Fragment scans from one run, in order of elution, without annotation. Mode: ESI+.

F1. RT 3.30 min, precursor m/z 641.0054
| m/z | rel. int. |
|---|---|
| 166.1655 | 6 |
| 220.0367 | 11 |
| 269.0778 | 7 |
| 289.9890 | 7 |
| 331.9507 | 7 |
| 337.9170 | 10 |
| 368.0117 | 7 |
| 373.1521 | 8 |
| 416.2207 | 7 |
| 582.0164 | 6 |
| 594.1807 | 7 |
| 602.0218 | 100 |
| 603.0222 | 19 |
| 641.0046 | 27 |

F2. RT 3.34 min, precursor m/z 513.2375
| m/z | rel. int. |
|---|---|
| 189.0806 | 4 |
| 197.0495 | 9 |
| 207.0923 | 7 |
| 215.0594 | 18 |
| 233.0704 | 100 |
| 234.0737 | 5 |
| 251.0802 | 37 |
| 252.0846 | 6 |
| 355.1425 | 19 |
| 373.1530 | 18 |

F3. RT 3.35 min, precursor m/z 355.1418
| m/z | rel. int. |
|---|---|
| 153.0617 | 6 |
| 159.0694 | 9 |
| 171.0722 | 6 |
| 189.0821 | 16 |
| 197.0524 | 14 |
| 202.1089 | 6 |
| 205.0738 | 7 |
| 207.0912 | 54 |
| 208.0986 | 7 |
| 215.0610 | 28 |
| 216.1252 | 12 |
| 233.0708 | 100 |
| 234.0740 | 11 |
| 251.0829 | 30 |

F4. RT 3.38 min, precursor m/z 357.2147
| m/z | rel. int. |
|---|---|
| 99.0487 | 10 |
| 115.0457 | 16 |
| 123.1216 | 10 |
| 140.1464 | 11 |
| 143.0933 | 7 |
| 145.0529 | 14 |
| 159.0673 | 41 |
| 202.1082 | 73 |
| 203.1127 | 9 |
| 216.1249 | 100 |
| 217.1271 | 14 |
| 233.0740 | 10 |
| 245.1519 | 9 |
| 324.2192 | 10 |

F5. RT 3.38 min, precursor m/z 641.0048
| m/z | rel. int. |
|---|---|
| 124.0036 | 4 |
| 455.9854 | 5 |
| 517.9990 | 7 |
| 540.0002 | 7 |
| 546.1769 | 3 |
| 582.0174 | 6 |
| 601.9365 | 5 |
| 602.0249 | 100 |
| 603.0191 | 9 |
| 614.0908 | 5 |
| 637.9749 | 7 |
| 641.0041 | 7 |

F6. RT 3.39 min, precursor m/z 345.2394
| m/z | rel. int. |
|---|---|
| 103.0578 | 6 |
| 114.1319 | 100 |
| 115.1311 | 7 |
| 120.0876 | 29 |
| 158.0967 | 7 |
| 175.1224 | 21 |
| 185.1022 | 7 |
| 207.0486 | 5 |
| 227.1761 | 6 |
| 233.1654 | 24 |
| 236.0845 | 5 |
| 261.1675 | 10 |
| 288.2026 | 6 |
| 306.0626 | 5 |

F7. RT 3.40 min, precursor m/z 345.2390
| m/z | rel. int. |
|---|---|
| 100.1173 | 4 |
| 114.1333 | 100 |
| 115.1361 | 4 |
| 120.0898 | 10 |
| 175.1190 | 13 |
| 184.0750 | 6 |
| 202.1100 | 8 |
| 227.1781 | 9 |
| 233.0719 | 5 |
| 233.1649 | 20 |
| 234.1665 | 4 |
| 261.1598 | 15 |
| 271.1786 | 13 |
| 272.1688 | 5 |

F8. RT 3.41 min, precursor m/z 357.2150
| m/z | rel. int. |
|---|---|
| 115.0432 | 14 |
| 123.1213 | 27 |
| 124.1270 | 11 |
| 143.0972 | 9 |
| 145.0535 | 15 |
| 159.0682 | 23 |
| 176.0977 | 12 |
| 202.1082 | 70 |
| 203.1036 | 6 |
| 216.1241 | 100 |
| 217.1264 | 11 |
| 228.1239 | 12 |
| 242.1413 | 9 |
| 245.1504 | 9 |

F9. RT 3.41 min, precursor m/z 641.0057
| m/z | rel. int. |
|---|---|
| 256.8989 | 5 |
| 289.9442 | 5 |
| 310.1142 | 5 |
| 318.0067 | 5 |
| 373.9714 | 5 |
| 455.9885 | 6 |
| 476.0067 | 5 |
| 518.0044 | 5 |
| 540.0076 | 5 |
| 582.0042 | 11 |
| 602.0214 | 100 |
| 603.0277 | 12 |
| 622.0013 | 7 |
| 641.0118 | 25 |

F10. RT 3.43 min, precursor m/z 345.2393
| m/z | rel. int. |
|---|---|
| 114.0955 | 6 |
| 114.1313 | 100 |
| 120.0873 | 18 |
| 139.1003 | 7 |
| 158.0902 | 6 |
| 175.1225 | 34 |
| 176.1231 | 6 |
| 233.1687 | 25 |
| 234.1651 | 8 |
| 241.1668 | 6 |
| 263.0727 | 6 |
| 271.1815 | 13 |
| 288.1982 | 10 |
| 289.1974 | 7 |

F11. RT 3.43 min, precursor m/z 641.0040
| m/z | rel. int. |
|---|---|
| 166.1580 | 4 |
| 286.0702 | 5 |
| 299.1259 | 5 |
| 518.0098 | 6 |
| 540.0179 | 12 |
| 582.0126 | 18 |
| 583.0417 | 5 |
| 601.4650 | 5 |
| 602.0243 | 100 |
| 603.0294 | 21 |
| 603.9662 | 7 |
| 622.0280 | 8 |
| 637.9855 | 6 |
| 640.9988 | 16 |

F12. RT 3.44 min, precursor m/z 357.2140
| m/z | rel. int. |
|---|---|
| 115.0432 | 17 |
| 123.1218 | 12 |
| 143.0980 | 14 |
| 145.0563 | 7 |
| 159.0669 | 39 |
| 176.0952 | 8 |
| 202.1080 | 93 |
| 203.1118 | 16 |
| 204.1133 | 9 |
| 216.1235 | 100 |
| 217.1306 | 23 |
| 245.1481 | 15 |
| 324.2196 | 23 |
| 355.2866 | 7 |

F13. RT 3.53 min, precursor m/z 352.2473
| m/z | rel. int. |
|---|---|
| 100.1176 | 43 |
| 114.1327 | 100 |
| 115.1335 | 6 |
| 120.0853 | 24 |
| 175.1214 | 19 |
| 176.1210 | 6 |
| 185.1043 | 26 |
| 192.1001 | 35 |
| 202.1095 | 7 |
| 233.1651 | 39 |
| 234.1687 | 10 |
| 247.0926 | 7 |
| 261.1618 | 13 |
| 302.2241 | 8 |

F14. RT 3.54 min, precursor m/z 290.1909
| m/z | rel. int. |
|---|---|
| 102.0968 | 26 |
| 123.1222 | 11 |
| 140.1519 | 10 |
| 145.0520 | 22 |
| 147.0585 | 8 |
| 181.9163 | 6 |
| 202.1085 | 100 |
| 203.1094 | 11 |
| 207.0848 | 6 |
| 227.1372 | 9 |
| 256.2733 | 8 |
| 257.2774 | 6 |
| 272.2640 | 6 |
| 284.1921 | 20 |

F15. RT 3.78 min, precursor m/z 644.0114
| m/z | rel. int. |
|---|---|
| 205.9681 | 10 |
| 271.1011 | 12 |
| 292.9613 | 12 |
| 416.9768 | 11 |
| 461.0619 | 11 |
| 499.9973 | 14 |
| 518.0065 | 28 |
| 539.0034 | 12 |
| 540.0000 | 12 |
| 602.0241 | 100 |
| 602.9962 | 11 |
| 603.0334 | 11 |
| 639.9653 | 13 |
| 640.0037 | 15 |

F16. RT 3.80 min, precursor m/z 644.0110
| m/z | rel. int. |
|---|---|
| 309.9498 | 7 |
| 365.0983 | 7 |
| 395.0391 | 7 |
| 439.9908 | 8 |
| 518.0014 | 9 |
| 519.0036 | 7 |
| 538.0018 | 10 |
| 561.9893 | 11 |
| 582.0099 | 8 |
| 602.0248 | 100 |
| 603.0270 | 19 |
| 604.0375 | 14 |
| 622.0295 | 10 |
| 644.0129 | 67 |

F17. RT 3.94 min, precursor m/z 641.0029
| m/z | rel. int. |
|---|---|
| 183.0668 | 5 |
| 256.7908 | 5 |
| 273.1033 | 5 |
| 393.9749 | 5 |
| 420.0236 | 5 |
| 455.9834 | 7 |
| 538.0039 | 5 |
| 539.9996 | 9 |
| 582.0212 | 4 |
| 602.0253 | 100 |
| 603.0239 | 16 |
| 604.0243 | 10 |
| 637.9659 | 4 |
| 640.9990 | 24 |

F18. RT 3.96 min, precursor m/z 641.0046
| m/z | rel. int. |
|---|---|
| 328.9945 | 13 |
| 332.9954 | 5 |
| 333.9488 | 5 |
| 359.2591 | 6 |
| 441.0223 | 6 |
| 477.9981 | 7 |
| 529.0406 | 6 |
| 540.0057 | 7 |
| 555.9390 | 6 |
| 601.9285 | 7 |
| 602.0240 | 100 |
| 603.0274 | 10 |
| 622.0533 | 7 |
| 622.3190 | 5 |

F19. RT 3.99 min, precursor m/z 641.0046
| m/z | rel. int. |
|---|---|
| 291.1502 | 7 |
| 320.0919 | 6 |
| 422.9087 | 6 |
| 443.9591 | 6 |
| 455.9707 | 11 |
| 462.9440 | 6 |
| 540.0201 | 8 |
| 562.0089 | 6 |
| 582.0180 | 6 |
| 602.0182 | 100 |
| 603.0240 | 26 |
| 622.0256 | 15 |
| 639.4025 | 7 |
| 640.9966 | 13 |

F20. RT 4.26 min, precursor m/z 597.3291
| m/z | rel. int. |
|---|---|
| 225.0809 | 8 |
| 231.0989 | 3 |
| 243.0906 | 14 |
| 261.1014 | 100 |
| 262.1060 | 10 |
| 279.1131 | 6 |
| 411.2041 | 24 |
| 412.2070 | 11 |
| 429.2159 | 18 |

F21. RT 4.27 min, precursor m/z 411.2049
| m/z | rel. int. |
|---|---|
| 189.0757 | 4 |
| 201.0853 | 5 |
| 207.0910 | 8 |
| 219.0908 | 8 |
| 225.0796 | 7 |
| 243.0892 | 24 |
| 261.1002 | 100 |
| 262.1053 | 14 |
| 279.1126 | 12 |

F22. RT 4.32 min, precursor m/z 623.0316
| m/z | rel. int. |
|---|---|
| 289.9430 | 7 |
| 331.9526 | 12 |
| 351.9593 | 10 |
| 393.9698 | 21 |
| 413.9749 | 16 |
| 415.9706 | 15 |
| 455.9857 | 22 |
| 457.9819 | 6 |
| 475.9937 | 23 |
| 477.9888 | 40 |
| 540.0057 | 100 |
| 541.0078 | 11 |
| 558.0161 | 37 |
| 623.0317 | 96 |

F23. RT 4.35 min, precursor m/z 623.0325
| m/z | rel. int. |
|---|---|
| 289.9439 | 6 |
| 331.9547 | 10 |
| 351.9585 | 7 |
| 393.9705 | 21 |
| 413.9764 | 14 |
| 415.9727 | 13 |
| 455.9874 | 17 |
| 457.9843 | 6 |
| 475.9932 | 23 |
| 477.9895 | 37 |
| 540.0057 | 94 |
| 541.0088 | 10 |
| 558.0178 | 32 |
| 623.0325 | 100 |

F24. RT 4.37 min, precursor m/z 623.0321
| m/z | rel. int. |
|---|---|
| 289.9440 | 7 |
| 331.9536 | 13 |
| 351.9597 | 9 |
| 393.9707 | 22 |
| 413.9758 | 14 |
| 415.9706 | 15 |
| 455.9879 | 18 |
| 475.9940 | 23 |
| 477.9880 | 38 |
| 540.0056 | 98 |
| 541.0065 | 11 |
| 558.0164 | 35 |
| 559.0197 | 5 |
| 623.0316 | 100 |

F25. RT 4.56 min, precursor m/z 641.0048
| m/z | rel. int. |
|---|---|
| 139.1179 | 7 |
| 169.0236 | 9 |
| 298.9707 | 8 |
| 340.9816 | 8 |
| 342.9763 | 9 |
| 425.1838 | 8 |
| 453.9802 | 15 |
| 457.9808 | 8 |
| 518.0106 | 13 |
| 579.9249 | 9 |
| 601.9348 | 8 |
| 602.0246 | 100 |
| 603.0285 | 17 |
| 640.9980 | 9 |

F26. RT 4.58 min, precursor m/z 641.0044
| m/z | rel. int. |
|---|---|
| 136.9277 | 6 |
| 163.1534 | 5 |
| 205.1074 | 5 |
| 234.9130 | 5 |
| 423.2790 | 5 |
| 457.9826 | 5 |
| 516.9789 | 6 |
| 518.0114 | 8 |
| 539.0156 | 5 |
| 542.0366 | 6 |
| 582.0170 | 13 |
| 602.0222 | 100 |
| 603.0270 | 16 |
| 640.9991 | 13 |

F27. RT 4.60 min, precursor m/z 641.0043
| m/z | rel. int. |
|---|---|
| 115.9609 | 5 |
| 163.0754 | 4 |
| 164.9382 | 5 |
| 211.9740 | 4 |
| 234.8692 | 4 |
| 365.1297 | 4 |
| 453.9551 | 5 |
| 518.0194 | 5 |
| 562.0203 | 6 |
| 581.9479 | 4 |
| 602.0207 | 100 |
| 603.0151 | 5 |
| 630.4889 | 6 |
| 640.9948 | 15 |

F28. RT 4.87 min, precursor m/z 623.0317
| m/z | rel. int. |
|---|---|
| 289.9447 | 8 |
| 331.9527 | 11 |
| 351.9583 | 8 |
| 393.9705 | 24 |
| 413.9757 | 16 |
| 415.9718 | 15 |
| 455.9869 | 19 |
| 457.9818 | 6 |
| 475.9927 | 24 |
| 477.9878 | 38 |
| 540.0052 | 100 |
| 541.0073 | 11 |
| 558.0161 | 33 |
| 623.0316 | 90 |

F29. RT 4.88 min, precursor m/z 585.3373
| m/z | rel. int. |
|---|---|
| 123.1208 | 11 |
| 159.0690 | 8 |
| 188.9184 | 5 |
| 202.1072 | 15 |
| 216.1243 | 100 |
| 217.1342 | 13 |
| 242.1496 | 11 |
| 324.2208 | 8 |
| 329.9605 | 5 |
| 371.2137 | 26 |
| 397.2286 | 6 |
| 405.2021 | 6 |
| 558.0184 | 27 |
| 585.3325 | 16 |

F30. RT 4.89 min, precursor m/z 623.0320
| m/z | rel. int. |
|---|---|
| 289.9438 | 9 |
| 331.9545 | 12 |
| 351.9603 | 10 |
| 393.9701 | 25 |
| 413.9766 | 16 |
| 415.9726 | 14 |
| 455.9871 | 22 |
| 457.9831 | 6 |
| 475.9941 | 25 |
| 477.9895 | 42 |
| 540.0065 | 100 |
| 541.0073 | 12 |
| 558.0168 | 36 |
| 623.0333 | 96 |

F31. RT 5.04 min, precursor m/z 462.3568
| m/z | rel. int. |
|---|---|
| 123.1194 | 8 |
| 125.1034 | 7 |
| 184.1730 | 22 |
| 210.1152 | 16 |
| 219.1760 | 44 |
| 220.1786 | 7 |
| 250.1336 | 6 |
| 266.1738 | 35 |
| 306.2114 | 8 |
| 321.1628 | 6 |
| 322.2331 | 12 |
| 362.2675 | 100 |
| 363.2742 | 20 |
| 462.3559 | 72 |

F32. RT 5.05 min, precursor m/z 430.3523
| m/z | rel. int. |
|---|---|
| 105.0766 | 5 |
| 107.0910 | 4 |
| 111.1222 | 10 |
| 133.0709 | 12 |
| 144.1057 | 16 |
| 195.1758 | 4 |
| 213.0961 | 4 |
| 233.2313 | 4 |
| 234.2307 | 5 |
| 251.2337 | 21 |
| 313.1697 | 5 |
| 353.2670 | 32 |
| 354.2690 | 9 |
| 430.3509 | 100 |

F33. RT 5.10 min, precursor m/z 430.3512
| m/z | rel. int. |
|---|---|
| 111.1242 | 7 |
| 133.0667 | 10 |
| 144.1042 | 20 |
| 159.1071 | 6 |
| 187.1466 | 7 |
| 201.0551 | 6 |
| 233.2228 | 9 |
| 241.1478 | 7 |
| 251.2330 | 36 |
| 255.1587 | 9 |
| 332.2342 | 7 |
| 353.2672 | 43 |
| 395.4145 | 7 |
| 430.3493 | 100 |

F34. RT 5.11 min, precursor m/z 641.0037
| m/z | rel. int. |
|---|---|
| 116.0727 | 11 |
| 286.1830 | 14 |
| 368.1507 | 11 |
| 372.1794 | 12 |
| 378.9644 | 12 |
| 393.9933 | 12 |
| 450.9812 | 10 |
| 455.9799 | 18 |
| 523.1864 | 11 |
| 580.4639 | 10 |
| 601.9220 | 10 |
| 602.0272 | 100 |
| 603.0296 | 28 |
| 640.9985 | 24 |

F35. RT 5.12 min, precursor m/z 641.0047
| m/z | rel. int. |
|---|---|
| 192.0642 | 14 |
| 243.1420 | 22 |
| 333.1973 | 14 |
| 370.1825 | 16 |
| 411.8785 | 14 |
| 430.2138 | 12 |
| 556.0372 | 12 |
| 582.0137 | 12 |
| 585.0836 | 14 |
| 602.0301 | 100 |
| 603.0136 | 17 |
| 610.9020 | 13 |
| 610.9905 | 19 |
| 641.0099 | 26 |

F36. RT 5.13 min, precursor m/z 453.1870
| m/z | rel. int. |
|---|---|
| 129.0475 | 6 |
| 133.0658 | 9 |
| 135.0839 | 16 |
| 190.9603 | 5 |
| 205.0517 | 5 |
| 207.0725 | 6 |
| 231.1030 | 5 |
| 255.1004 | 5 |
| 303.1155 | 7 |
| 319.0745 | 6 |
| 319.1369 | 8 |
| 321.2054 | 5 |
| 369.0217 | 6 |
| 453.1879 | 100 |

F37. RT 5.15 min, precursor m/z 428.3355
| m/z | rel. int. |
|---|---|
| 107.0903 | 8 |
| 119.0865 | 6 |
| 133.0692 | 100 |
| 137.1312 | 7 |
| 138.1445 | 7 |
| 177.1634 | 6 |
| 206.9824 | 6 |
| 221.2205 | 8 |
| 229.1768 | 7 |
| 231.2170 | 7 |
| 239.2364 | 19 |
| 240.2379 | 9 |
| 367.1782 | 6 |
| 428.3342 | 19 |

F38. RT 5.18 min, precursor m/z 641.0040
| m/z | rel. int. |
|---|---|
| 147.0788 | 5 |
| 202.1119 | 7 |
| 398.2408 | 100 |
| 399.2360 | 12 |
| 400.2373 | 6 |
| 432.2393 | 6 |
| 434.2146 | 7 |
| 450.6964 | 6 |
| 468.2025 | 8 |
| 474.2108 | 5 |
| 517.9877 | 9 |
| 602.0258 | 49 |
| 603.0309 | 15 |
| 641.0115 | 7 |

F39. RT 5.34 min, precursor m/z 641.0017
| m/z | rel. int. |
|---|---|
| 118.0039 | 17 |
| 236.1036 | 14 |
| 267.2838 | 13 |
| 273.1353 | 18 |
| 296.0788 | 13 |
| 399.2473 | 16 |
| 415.1194 | 14 |
| 502.0322 | 13 |
| 506.4679 | 15 |
| 526.3672 | 18 |
| 563.0068 | 16 |
| 570.9675 | 14 |
| 582.0190 | 14 |
| 602.0203 | 100 |

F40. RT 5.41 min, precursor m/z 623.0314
| m/z | rel. int. |
|---|---|
| 289.9429 | 7 |
| 331.9545 | 12 |
| 351.9597 | 9 |
| 393.9699 | 23 |
| 413.9759 | 14 |
| 415.9714 | 15 |
| 455.9858 | 22 |
| 457.9830 | 6 |
| 475.9931 | 26 |
| 477.9887 | 40 |
| 540.0059 | 100 |
| 541.0110 | 11 |
| 558.0169 | 33 |
| 623.0332 | 100 |

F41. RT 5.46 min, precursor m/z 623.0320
| m/z | rel. int. |
|---|---|
| 289.9438 | 7 |
| 331.9528 | 12 |
| 351.9580 | 10 |
| 393.9691 | 24 |
| 413.9759 | 15 |
| 415.9713 | 14 |
| 455.9870 | 22 |
| 457.9827 | 6 |
| 475.9930 | 23 |
| 477.9886 | 39 |
| 540.0066 | 100 |
| 541.0066 | 12 |
| 558.0160 | 35 |
| 623.0319 | 97 |

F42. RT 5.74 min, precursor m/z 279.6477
| m/z | rel. int. |
|---|---|
| 104.1114 | 11 |
| 125.0048 | 29 |
| 149.0155 | 8 |
| 172.9522 | 8 |
| 181.0257 | 22 |
| 184.0759 | 100 |
| 185.0772 | 15 |
| 190.9631 | 8 |
| 198.9683 | 7 |
| 202.1158 | 5 |
| 216.9800 | 22 |
| 240.0994 | 47 |
| 241.1062 | 7 |
| 258.0405 | 7 |

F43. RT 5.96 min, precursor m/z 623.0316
| m/z | rel. int. |
|---|---|
| 289.9432 | 7 |
| 331.9529 | 11 |
| 351.9602 | 9 |
| 393.9694 | 20 |
| 413.9757 | 14 |
| 415.9710 | 13 |
| 455.9869 | 20 |
| 457.9820 | 6 |
| 475.9942 | 20 |
| 477.9883 | 38 |
| 540.0054 | 100 |
| 541.0074 | 11 |
| 558.0151 | 31 |
| 623.0314 | 90 |

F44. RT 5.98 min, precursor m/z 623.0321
| m/z | rel. int. |
|---|---|
| 289.9422 | 6 |
| 331.9531 | 10 |
| 351.9598 | 9 |
| 393.9706 | 23 |
| 413.9756 | 16 |
| 415.9715 | 14 |
| 455.9870 | 19 |
| 457.9825 | 5 |
| 475.9924 | 25 |
| 477.9883 | 38 |
| 540.0050 | 100 |
| 541.0083 | 11 |
| 558.0164 | 36 |
| 623.0316 | 91 |

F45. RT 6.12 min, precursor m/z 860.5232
| m/z | rel. int. |
|---|---|
| 296.1963 | 19 |
| 300.1551 | 32 |
| 381.2511 | 33 |
| 413.2388 | 45 |
| 498.2903 | 100 |
| 499.2984 | 20 |
| 509.3060 | 32 |
| 594.3655 | 31 |
| 612.4075 | 71 |
| 613.4130 | 26 |
| 711.4036 | 47 |
| 712.4056 | 20 |
| 825.5181 | 37 |
| 826.5342 | 14 |

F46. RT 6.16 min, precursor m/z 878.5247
| m/z | rel. int. |
|---|---|
| 282.1451 | 14 |
| 296.1971 | 14 |
| 300.1556 | 40 |
| 413.2390 | 51 |
| 498.2913 | 100 |
| 499.2953 | 26 |
| 612.4089 | 22 |
| 634.3909 | 58 |
| 635.3919 | 23 |
| 711.4067 | 60 |
| 712.4042 | 21 |
| 810.4783 | 24 |
| 861.5217 | 49 |
| 862.5233 | 27 |

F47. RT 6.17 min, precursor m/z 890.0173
| m/z | rel. int. |
|---|---|
| 413.2364 | 32 |
| 498.2910 | 45 |
| 499.2950 | 27 |
| 544.3307 | 22 |
| 634.3881 | 64 |
| 635.3987 | 30 |
| 711.4038 | 39 |
| 712.4081 | 20 |
| 861.5144 | 29 |
| 862.5238 | 26 |
| 886.4954 | 30 |
| 887.0034 | 33 |
| 887.5107 | 31 |
| 890.0173 | 100 |

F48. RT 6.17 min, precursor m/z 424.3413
| m/z | rel. int. |
|---|---|
| 97.1067 | 7 |
| 109.1060 | 8 |
| 110.1051 | 9 |
| 112.1214 | 6 |
| 123.1262 | 11 |
| 144.1046 | 28 |
| 149.1353 | 12 |
| 163.1159 | 8 |
| 165.1312 | 12 |
| 181.1306 | 8 |
| 184.0770 | 6 |
| 245.2255 | 8 |
| 263.2333 | 9 |
| 424.3399 | 100 |

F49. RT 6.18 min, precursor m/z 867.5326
| m/z | rel. int. |
|---|---|
| 296.1981 | 27 |
| 300.1554 | 29 |
| 381.2499 | 39 |
| 399.2221 | 29 |
| 413.2379 | 34 |
| 484.2752 | 32 |
| 498.2910 | 100 |
| 499.2943 | 29 |
| 608.3750 | 38 |
| 612.4089 | 79 |
| 613.4122 | 30 |
| 711.4043 | 70 |
| 810.4755 | 26 |
| 839.5364 | 35 |

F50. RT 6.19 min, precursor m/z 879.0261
| m/z | rel. int. |
|---|---|
| 286.1395 | 32 |
| 296.1931 | 32 |
| 300.1566 | 45 |
| 381.2483 | 27 |
| 399.2240 | 37 |
| 413.2402 | 45 |
| 484.2793 | 47 |
| 498.2943 | 100 |
| 612.4048 | 64 |
| 626.4214 | 25 |
| 634.3881 | 60 |
| 711.4111 | 54 |
| 712.4078 | 25 |
| 861.5170 | 52 |

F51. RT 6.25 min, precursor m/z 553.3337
| m/z | rel. int. |
|---|---|
| 101.0761 | 10 |
| 105.0376 | 3 |
| 125.1205 | 3 |
| 128.0747 | 14 |
| 214.1573 | 7 |
| 256.1295 | 100 |
| 257.1327 | 13 |
| 323.2093 | 5 |
| 341.2194 | 8 |
| 365.1358 | 5 |
| 369.2123 | 28 |
| 370.2196 | 5 |
| 468.2774 | 5 |

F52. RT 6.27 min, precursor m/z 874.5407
| m/z | rel. int. |
|---|---|
| 296.1976 | 23 |
| 300.1546 | 38 |
| 381.2495 | 33 |
| 413.2385 | 67 |
| 498.2919 | 41 |
| 512.3068 | 100 |
| 513.3101 | 27 |
| 523.3220 | 26 |
| 608.3760 | 36 |
| 612.4072 | 63 |
| 626.4246 | 28 |
| 711.4041 | 27 |
| 725.4202 | 34 |
| 839.5371 | 33 |

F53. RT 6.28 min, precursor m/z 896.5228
| m/z | rel. int. |
|---|---|
| 300.1545 | 19 |
| 413.2396 | 35 |
| 414.2377 | 12 |
| 512.3062 | 45 |
| 513.3073 | 11 |
| 634.3956 | 20 |
| 635.4010 | 10 |
| 725.4191 | 13 |
| 861.5101 | 17 |
| 862.5176 | 9 |
| 893.5222 | 18 |
| 894.0205 | 20 |
| 894.5236 | 9 |
| 896.5255 | 100 |

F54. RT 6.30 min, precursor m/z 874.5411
| m/z | rel. int. |
|---|---|
| 296.1973 | 19 |
| 300.1551 | 36 |
| 381.2491 | 31 |
| 413.2407 | 57 |
| 498.2925 | 26 |
| 512.3080 | 100 |
| 513.3101 | 27 |
| 523.3248 | 19 |
| 608.3749 | 33 |
| 612.4075 | 58 |
| 613.4113 | 18 |
| 725.4216 | 32 |
| 824.4876 | 15 |
| 839.5378 | 25 |

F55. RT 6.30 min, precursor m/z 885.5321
| m/z | rel. int. |
|---|---|
| 296.1989 | 18 |
| 300.1539 | 46 |
| 381.2498 | 19 |
| 413.2374 | 65 |
| 414.2391 | 17 |
| 498.2891 | 40 |
| 512.3069 | 100 |
| 513.3136 | 27 |
| 612.4094 | 22 |
| 634.3917 | 42 |
| 635.3884 | 16 |
| 725.4211 | 38 |
| 726.4229 | 18 |
| 861.5247 | 29 |

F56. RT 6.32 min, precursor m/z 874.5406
| m/z | rel. int. |
|---|---|
| 296.1987 | 24 |
| 381.2484 | 32 |
| 399.2243 | 37 |
| 413.2388 | 40 |
| 498.2918 | 100 |
| 499.3002 | 27 |
| 512.3067 | 32 |
| 523.3233 | 19 |
| 608.3749 | 36 |
| 612.4086 | 62 |
| 626.4225 | 21 |
| 711.4014 | 31 |
| 725.4235 | 37 |
| 839.5376 | 22 |

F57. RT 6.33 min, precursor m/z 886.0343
| m/z | rel. int. |
|---|---|
| 300.1563 | 40 |
| 381.2412 | 23 |
| 413.2402 | 25 |
| 414.2397 | 18 |
| 498.2935 | 100 |
| 499.2975 | 25 |
| 512.3063 | 27 |
| 634.3857 | 25 |
| 635.3895 | 19 |
| 648.4058 | 19 |
| 725.4106 | 21 |
| 726.4253 | 24 |
| 861.5287 | 23 |
| 862.5289 | 18 |

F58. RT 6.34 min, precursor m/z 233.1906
| m/z | rel. int. |
|---|---|
| 107.0542 | 100 |
| 108.0589 | 9 |
| 121.0684 | 6 |
| 135.0844 | 34 |
| 136.0881 | 4 |
| 163.1132 | 20 |
| 164.1187 | 4 |
| 179.1074 | 3 |

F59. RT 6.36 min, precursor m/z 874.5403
| m/z | rel. int. |
|---|---|
| 300.1559 | 29 |
| 381.2487 | 25 |
| 412.2556 | 17 |
| 413.2387 | 46 |
| 498.2921 | 100 |
| 499.2943 | 26 |
| 523.3224 | 18 |
| 608.3760 | 27 |
| 612.4077 | 55 |
| 613.4113 | 19 |
| 725.4207 | 57 |
| 726.4235 | 23 |
| 824.4894 | 17 |
| 839.5364 | 29 |

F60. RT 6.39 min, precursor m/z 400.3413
| m/z | rel. int. |
|---|---|
| 95.0902 | 11 |
| 107.0747 | 10 |
| 115.9528 | 6 |
| 131.9790 | 7 |
| 132.9729 | 8 |
| 133.9754 | 11 |
| 136.0686 | 7 |
| 144.1058 | 21 |
| 200.1052 | 7 |
| 257.2533 | 7 |
| 283.2613 | 22 |
| 341.2621 | 17 |
| 398.2407 | 9 |
| 400.3373 | 100 |

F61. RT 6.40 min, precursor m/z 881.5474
| m/z | rel. int. |
|---|---|
| 296.1982 | 15 |
| 300.1551 | 32 |
| 381.2490 | 24 |
| 413.2386 | 55 |
| 498.2903 | 15 |
| 509.3083 | 13 |
| 512.3071 | 100 |
| 513.3112 | 27 |
| 608.3735 | 25 |
| 626.4225 | 53 |
| 627.4282 | 16 |
| 725.4209 | 37 |
| 824.4926 | 15 |
| 853.5504 | 29 |

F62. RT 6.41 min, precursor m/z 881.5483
| m/z | rel. int. |
|---|---|
| 296.1960 | 14 |
| 300.1554 | 34 |
| 381.2488 | 25 |
| 413.2387 | 61 |
| 414.2384 | 17 |
| 498.2909 | 31 |
| 512.3080 | 100 |
| 513.3090 | 27 |
| 523.3226 | 17 |
| 608.3732 | 26 |
| 612.4079 | 22 |
| 626.4232 | 44 |
| 725.4211 | 33 |
| 853.5544 | 25 |

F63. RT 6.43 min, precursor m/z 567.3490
| m/z | rel. int. |
|---|---|
| 100.0779 | 3 |
| 101.0767 | 20 |
| 128.0742 | 8 |
| 214.1541 | 6 |
| 242.1503 | 6 |
| 256.1299 | 100 |
| 257.1302 | 10 |
| 369.2147 | 16 |

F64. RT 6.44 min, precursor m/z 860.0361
| m/z | rel. int. |
|---|---|
| 284.1617 | 47 |
| 296.1979 | 24 |
| 381.2500 | 26 |
| 397.2447 | 61 |
| 398.2461 | 20 |
| 482.2959 | 100 |
| 483.3021 | 33 |
| 523.3206 | 23 |
| 608.3792 | 31 |
| 612.4088 | 71 |
| 613.4092 | 23 |
| 695.4094 | 58 |
| 696.4125 | 34 |
| 839.5381 | 33 |

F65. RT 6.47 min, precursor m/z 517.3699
| m/z | rel. int. |
|---|---|
| 109.1077 | 3 |
| 111.0506 | 3 |
| 166.0447 | 4 |
| 184.0720 | 18 |
| 202.0984 | 3 |
| 244.1197 | 4 |
| 258.1148 | 3 |
| 291.1438 | 4 |
| 320.8756 | 3 |
| 341.1468 | 3 |
| 414.9974 | 3 |
| 454.2581 | 4 |
| 515.1606 | 4 |
| 517.3691 | 100 |

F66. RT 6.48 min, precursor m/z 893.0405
| m/z | rel. int. |
|---|---|
| 296.1957 | 18 |
| 300.1564 | 35 |
| 413.2395 | 71 |
| 414.2432 | 17 |
| 498.2916 | 41 |
| 512.3070 | 100 |
| 513.3113 | 33 |
| 634.3892 | 36 |
| 725.4244 | 21 |
| 739.4369 | 34 |
| 740.4416 | 16 |
| 861.5215 | 33 |
| 862.5244 | 17 |
| 875.5347 | 16 |

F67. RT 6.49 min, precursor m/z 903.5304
| m/z | rel. int. |
|---|---|
| 300.1544 | 19 |
| 413.2345 | 32 |
| 498.2897 | 18 |
| 512.3062 | 61 |
| 513.3099 | 17 |
| 634.3884 | 31 |
| 725.4266 | 12 |
| 739.4343 | 25 |
| 861.5211 | 21 |
| 875.5396 | 13 |
| 900.5226 | 15 |
| 901.0267 | 20 |
| 901.5266 | 17 |
| 903.5316 | 100 |

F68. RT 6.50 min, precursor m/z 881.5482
| m/z | rel. int. |
|---|---|
| 296.1968 | 17 |
| 300.1554 | 38 |
| 381.2491 | 23 |
| 412.2539 | 18 |
| 413.2398 | 60 |
| 498.2896 | 28 |
| 512.3080 | 100 |
| 513.3099 | 26 |
| 523.3228 | 21 |
| 608.3771 | 25 |
| 612.4080 | 43 |
| 725.4173 | 15 |
| 739.4364 | 31 |
| 839.5331 | 22 |

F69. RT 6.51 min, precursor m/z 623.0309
| m/z | rel. int. |
|---|---|
| 324.2282 | 7 |
| 331.9538 | 10 |
| 351.9582 | 7 |
| 393.9715 | 20 |
| 413.9753 | 14 |
| 415.9727 | 15 |
| 455.9875 | 17 |
| 457.9844 | 7 |
| 475.9921 | 23 |
| 477.9891 | 39 |
| 540.0057 | 93 |
| 541.0086 | 12 |
| 558.0160 | 35 |
| 623.0315 | 100 |

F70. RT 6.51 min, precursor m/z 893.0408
| m/z | rel. int. |
|---|---|
| 282.1437 | 15 |
| 296.1967 | 19 |
| 300.1565 | 44 |
| 413.2373 | 65 |
| 414.2397 | 14 |
| 498.2894 | 37 |
| 512.3059 | 100 |
| 513.3112 | 28 |
| 634.3958 | 27 |
| 648.4027 | 13 |
| 739.4360 | 35 |
| 740.4374 | 18 |
| 861.5245 | 32 |
| 875.5367 | 12 |

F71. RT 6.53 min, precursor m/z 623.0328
| m/z | rel. int. |
|---|---|
| 289.9440 | 5 |
| 331.9533 | 12 |
| 351.9576 | 6 |
| 393.9695 | 20 |
| 413.9778 | 13 |
| 415.9716 | 12 |
| 455.9852 | 18 |
| 457.9848 | 7 |
| 475.9951 | 20 |
| 477.9898 | 39 |
| 540.0059 | 100 |
| 541.0099 | 11 |
| 558.0157 | 32 |
| 623.0318 | 97 |

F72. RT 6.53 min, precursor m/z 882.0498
| m/z | rel. int. |
|---|---|
| 296.1980 | 34 |
| 300.1534 | 41 |
| 381.2509 | 58 |
| 413.2391 | 89 |
| 498.2919 | 99 |
| 499.2953 | 27 |
| 509.3086 | 25 |
| 512.3078 | 100 |
| 612.4073 | 63 |
| 613.4137 | 29 |
| 622.3894 | 38 |
| 626.4231 | 69 |
| 711.4039 | 49 |
| 725.4197 | 37 |

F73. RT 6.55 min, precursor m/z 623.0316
| m/z | rel. int. |
|---|---|
| 289.9429 | 7 |
| 331.9536 | 12 |
| 351.9591 | 9 |
| 393.9709 | 23 |
| 413.9769 | 15 |
| 415.9732 | 15 |
| 455.9866 | 21 |
| 457.9811 | 7 |
| 475.9933 | 23 |
| 477.9899 | 40 |
| 540.0062 | 100 |
| 541.0076 | 14 |
| 558.0170 | 32 |
| 623.0330 | 91 |

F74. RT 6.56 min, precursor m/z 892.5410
| m/z | rel. int. |
|---|---|
| 296.1951 | 19 |
| 300.1552 | 37 |
| 381.2477 | 18 |
| 413.2384 | 59 |
| 414.2401 | 17 |
| 498.2929 | 30 |
| 512.3083 | 100 |
| 513.3098 | 36 |
| 612.4058 | 21 |
| 634.3910 | 38 |
| 635.3938 | 14 |
| 725.4202 | 45 |
| 824.4874 | 14 |
| 875.5301 | 40 |

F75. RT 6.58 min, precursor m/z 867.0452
| m/z | rel. int. |
|---|---|
| 284.1595 | 43 |
| 296.1998 | 19 |
| 381.2482 | 25 |
| 397.2427 | 64 |
| 482.3015 | 15 |
| 496.3114 | 100 |
| 497.3146 | 22 |
| 608.3790 | 18 |
| 609.3777 | 14 |
| 612.4091 | 47 |
| 613.4155 | 18 |
| 625.3619 | 17 |
| 709.4233 | 33 |
| 839.5416 | 22 |

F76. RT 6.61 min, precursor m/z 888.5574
| m/z | rel. int. |
|---|---|
| 296.1971 | 15 |
| 300.1552 | 37 |
| 381.2487 | 21 |
| 412.2542 | 16 |
| 413.2388 | 55 |
| 509.3061 | 13 |
| 512.3088 | 100 |
| 513.3113 | 27 |
| 523.3232 | 14 |
| 608.3764 | 21 |
| 626.4239 | 48 |
| 627.4271 | 18 |
| 739.4352 | 34 |
| 853.5546 | 21 |

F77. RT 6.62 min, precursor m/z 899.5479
| m/z | rel. int. |
|---|---|
| 296.2016 | 12 |
| 300.1550 | 42 |
| 381.2473 | 14 |
| 413.2411 | 71 |
| 414.2425 | 23 |
| 498.2916 | 18 |
| 512.3052 | 100 |
| 513.3093 | 28 |
| 514.3165 | 11 |
| 626.4229 | 14 |
| 648.4036 | 32 |
| 739.4302 | 42 |
| 740.4408 | 14 |
| 875.5389 | 30 |

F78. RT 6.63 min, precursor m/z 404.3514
| m/z | rel. int. |
|---|---|
| 103.0593 | 13 |
| 123.0492 | 9 |
| 131.0547 | 10 |
| 137.0607 | 14 |
| 145.0684 | 16 |
| 149.0634 | 100 |
| 151.0782 | 41 |
| 152.0817 | 12 |
| 159.0825 | 17 |
| 163.0779 | 59 |
| 164.0831 | 10 |
| 177.0919 | 15 |
| 387.3244 | 16 |
| 404.3549 | 28 |

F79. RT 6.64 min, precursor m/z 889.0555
| m/z | rel. int. |
|---|---|
| 300.1547 | 64 |
| 381.2491 | 37 |
| 413.2387 | 75 |
| 498.2941 | 74 |
| 499.2889 | 24 |
| 512.3076 | 100 |
| 513.3097 | 34 |
| 612.4086 | 25 |
| 626.4252 | 36 |
| 634.3956 | 36 |
| 725.4180 | 44 |
| 739.4343 | 35 |
| 853.5527 | 25 |
| 875.5432 | 25 |

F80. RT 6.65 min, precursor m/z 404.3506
| m/z | rel. int. |
|---|---|
| 131.0527 | 14 |
| 137.0620 | 6 |
| 145.0673 | 9 |
| 149.0633 | 100 |
| 150.0670 | 11 |
| 151.0802 | 33 |
| 159.0820 | 13 |
| 163.0784 | 46 |
| 164.0862 | 7 |
| 173.1005 | 8 |
| 177.0931 | 26 |
| 178.1002 | 5 |
| 191.1062 | 5 |
| 387.3227 | 14 |

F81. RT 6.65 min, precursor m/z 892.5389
| m/z | rel. int. |
|---|---|
| 300.1555 | 65 |
| 381.2520 | 23 |
| 413.2370 | 66 |
| 414.2418 | 23 |
| 498.2917 | 100 |
| 499.2944 | 36 |
| 512.3074 | 42 |
| 612.4039 | 26 |
| 634.3913 | 46 |
| 635.3935 | 23 |
| 725.4205 | 75 |
| 726.4200 | 30 |
| 875.5342 | 44 |
| 876.5340 | 28 |

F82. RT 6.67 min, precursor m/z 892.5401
| m/z | rel. int. |
|---|---|
| 296.1928 | 21 |
| 300.1568 | 65 |
| 381.2509 | 39 |
| 413.2416 | 90 |
| 414.2427 | 43 |
| 498.2924 | 66 |
| 509.3063 | 23 |
| 512.3088 | 100 |
| 513.3142 | 40 |
| 537.3375 | 26 |
| 622.3933 | 30 |
| 626.4264 | 42 |
| 725.4203 | 55 |
| 726.4288 | 24 |

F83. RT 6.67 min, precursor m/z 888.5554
| m/z | rel. int. |
|---|---|
| 296.1962 | 14 |
| 300.1536 | 32 |
| 381.2505 | 20 |
| 413.2391 | 44 |
| 426.2727 | 15 |
| 512.3077 | 100 |
| 513.3090 | 29 |
| 537.3378 | 16 |
| 622.3923 | 28 |
| 626.4230 | 46 |
| 627.4282 | 19 |
| 725.4239 | 32 |
| 824.4955 | 15 |
| 867.5653 | 26 |

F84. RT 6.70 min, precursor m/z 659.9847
| m/z | rel. int. |
|---|---|
| 97.1061 | 11 |
| 109.1034 | 11 |
| 135.1191 | 9 |
| 180.1342 | 12 |
| 184.0736 | 13 |
| 206.1904 | 16 |
| 208.2079 | 100 |
| 209.2132 | 10 |
| 278.1188 | 10 |
| 336.3265 | 38 |
| 502.4992 | 67 |
| 503.4981 | 19 |
| 520.5103 | 40 |
| 521.5060 | 17 |

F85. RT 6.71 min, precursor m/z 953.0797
| m/z | rel. int. |
|---|---|
| 229.1534 | 15 |
| 282.1836 | 24 |
| 355.1979 | 59 |
| 395.2596 | 43 |
| 440.2469 | 60 |
| 441.2543 | 22 |
| 653.3596 | 38 |
| 654.3558 | 17 |
| 738.4171 | 50 |
| 739.4214 | 21 |
| 769.4810 | 100 |
| 770.4871 | 73 |
| 771.4888 | 23 |
| 851.4980 | 29 |

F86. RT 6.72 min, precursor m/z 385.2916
| m/z | rel. int. |
|---|---|
| 116.0921 | 4 |
| 130.0642 | 4 |
| 136.0755 | 5 |
| 150.0341 | 5 |
| 169.1044 | 4 |
| 202.1100 | 5 |
| 205.9423 | 5 |
| 217.1089 | 7 |
| 227.0556 | 5 |
| 289.1316 | 5 |
| 324.3253 | 41 |
| 366.2362 | 4 |
| 383.4384 | 5 |
| 385.2928 | 100 |

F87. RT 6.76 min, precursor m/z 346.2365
| m/z | rel. int. |
|---|---|
| 105.1112 | 6 |
| 107.0942 | 5 |
| 125.0060 | 11 |
| 184.0756 | 100 |
| 185.0770 | 14 |
| 199.0935 | 8 |
| 202.1077 | 11 |
| 215.1025 | 6 |
| 221.1433 | 5 |
| 256.9389 | 6 |
| 294.8549 | 6 |
| 327.2029 | 6 |
| 329.1593 | 6 |
| 346.2394 | 5 |

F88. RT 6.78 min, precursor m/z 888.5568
| m/z | rel. int. |
|---|---|
| 296.1974 | 15 |
| 300.1547 | 34 |
| 381.2490 | 24 |
| 413.2388 | 58 |
| 498.2897 | 21 |
| 512.3071 | 100 |
| 513.3088 | 26 |
| 537.3382 | 15 |
| 612.4089 | 53 |
| 613.4092 | 16 |
| 622.3925 | 23 |
| 739.4354 | 40 |
| 740.4395 | 17 |
| 853.5518 | 28 |

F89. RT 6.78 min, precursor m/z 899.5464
| m/z | rel. int. |
|---|---|
| 296.1971 | 18 |
| 300.1552 | 36 |
| 381.2468 | 13 |
| 413.2417 | 54 |
| 414.2402 | 17 |
| 498.2906 | 17 |
| 512.3066 | 100 |
| 513.3071 | 36 |
| 612.4017 | 16 |
| 634.3873 | 30 |
| 725.4230 | 11 |
| 739.4390 | 36 |
| 740.4376 | 15 |
| 875.5309 | 18 |

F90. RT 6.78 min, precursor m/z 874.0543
| m/z | rel. int. |
|---|---|
| 284.1581 | 35 |
| 296.1991 | 10 |
| 381.2486 | 27 |
| 397.2425 | 44 |
| 398.2461 | 14 |
| 482.3045 | 15 |
| 496.3110 | 100 |
| 497.3166 | 24 |
| 523.3159 | 11 |
| 608.3794 | 19 |
| 612.4064 | 30 |
| 613.4127 | 14 |
| 723.4399 | 23 |
| 839.5375 | 15 |

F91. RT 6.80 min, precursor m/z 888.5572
| m/z | rel. int. |
|---|---|
| 300.1551 | 27 |
| 381.2485 | 21 |
| 413.2383 | 49 |
| 426.2712 | 15 |
| 509.3083 | 12 |
| 512.3066 | 100 |
| 513.3091 | 22 |
| 537.3333 | 12 |
| 612.4072 | 39 |
| 613.4115 | 12 |
| 622.3922 | 16 |
| 739.4352 | 34 |
| 740.4342 | 18 |
| 853.5460 | 18 |

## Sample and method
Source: Trachymyrmex septentrionalis
MS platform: impact
Sample: material: ant; treatment: Trichoderma sp. JKS1884; extract: dichloromethane-methanol 2:1
Data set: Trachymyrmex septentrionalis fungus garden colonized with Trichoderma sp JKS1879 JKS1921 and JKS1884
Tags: Fungus garden, Trichoderma
MassIVE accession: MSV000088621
